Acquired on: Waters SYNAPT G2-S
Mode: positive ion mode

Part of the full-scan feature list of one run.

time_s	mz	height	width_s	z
857	161.097	3.4e3	7	-
857	301.212	3.1e3	6	-
857	856.572	2.9e3	24	1
857	818.508	2.7e3	21	-
857	437.185	2.6e3	4	-
857	366.372	2.4e3	9	-
857	904.690	2.3e3	8	-
857	537.486	2.2e3	29	-
857	641.509	2.1e3	34	-
857	642.522	2.1e3	11	-
857	425.325	2.1e3	19	-
857	333.159	2.0e3	5	-
857	763.523	1.9e3	9	-
857	828.548	1.9e3	13	-
857	551.499	1.8e3	55	-
857	810.471	1.7e3	8	-
857	682.519	1.6e3	13	-
857	187.097	1.6e3	22	-
857	579.432	1.4e3	8	-
857	723.506	1.4e3	7	-
857	801.553	1.4e3	11	-
857	523.339	1.4e3	9	-
857	673.496	1.2e3	9	-
858	790.571	6.7e3	12	1
858	677.472	6.2e3	23	1
858	705.505	5.7e3	17	-
858	750.537	5.5e3	35	1
858	764.518	5.0e3	29	-
858	605.350	4.5e3	73	-
858	846.530	3.4e3	13	-
858	553.367	3.3e3	10	-
858	657.485	3.2e3	23	-
858	737.452	2.8e3	19	-
858	451.291	2.6e3	10	-
858	615.494	2.6e3	28	-
858	631.465	2.5e3	20	-
858	550.489	2.5e3	25	-
858	663.466	2.4e3	6	-
858	603.520	2.3e3	12	-
858	565.363	2.3e3	8	-
858	720.519	2.3e3	15	-
858	864.514	2.2e3	10	-
858	453.235	2.1e3	22	-
858	774.526	2.1e3	8	-
858	731.553	2.1e3	11	-
858	703.546	2.0e3	18	-
858	307.263	2.0e3	26	-
858	576.301	1.9e3	49	-
858	401.151	1.9e3	15	-
858	809.463	1.7e3	6	-
858	431.227	1.6e3	46	-
858	593.373	1.5e3	7	-
858	393.297	1.4e3	22	-
859	717.510	4.3e3	15	1
859	605.452	3.8e3	19	-
859	535.336	3.5e3	14	-
859	698.497	2.8e3	17	1
859	626.521	2.7e3	27	-
859	570.382	2.7e3	16	-
859	723.483	2.3e3	15	-
859	691.422	2.3e3	17	-
859	633.506	1.5e3	10	-
859	760.474	1.5e3	10	-
859	559.273	1.5e3	12	-
859	587.500	1.5e3	10	-
859	175.098	1.5e3	20	-
859	373.120	1.4e3	11	-
859	215.126	1.4e3	21	-
860	778.475	3.5e3	13	-
860	745.531	2.9e3	8	-
860	177.114	2.5e3	24	-
860	785.471	2.4e3	11	-
860	361.273	2.1e3	26	-
860	719.419	1.9e3	36	-
860	579.330	1.9e3	10	-
860	780.492	1.9e3	13	-
860	739.523	1.9e3	6	-
860	788.489	1.8e3	17	-
860	178.109	1.7e3	26	-
860	845.524	1.6e3	18	-
860	469.135	1.4e3	6	-
860	858.592	1.2e3	10	-
861	429.239	4.8e3	21	-
861	593.439	3.5e3	8	2
861	703.493	3.3e3	13	-
861	790.529	3.1e3	9	-
861	779.526	2.8e3	11	-
861	776.573	2.8e3	10	-
861	689.528	2.5e3	29	-
861	567.304	2.4e3	29	-
861	689.480	2.4e3	11	-
861	705.528	2.3e3	18	-
861	165.114	2.3e3	23	-
861	180.125	2.0e3	13	-
861	718.568	2.0e3	14	-
861	765.517	1.9e3	24	-
861	339.289	1.5e3	11	-
862	625.516	5.9e3	27	-
862	465.234	3.8e3	27	-
862	692.557	3.4e3	20	-
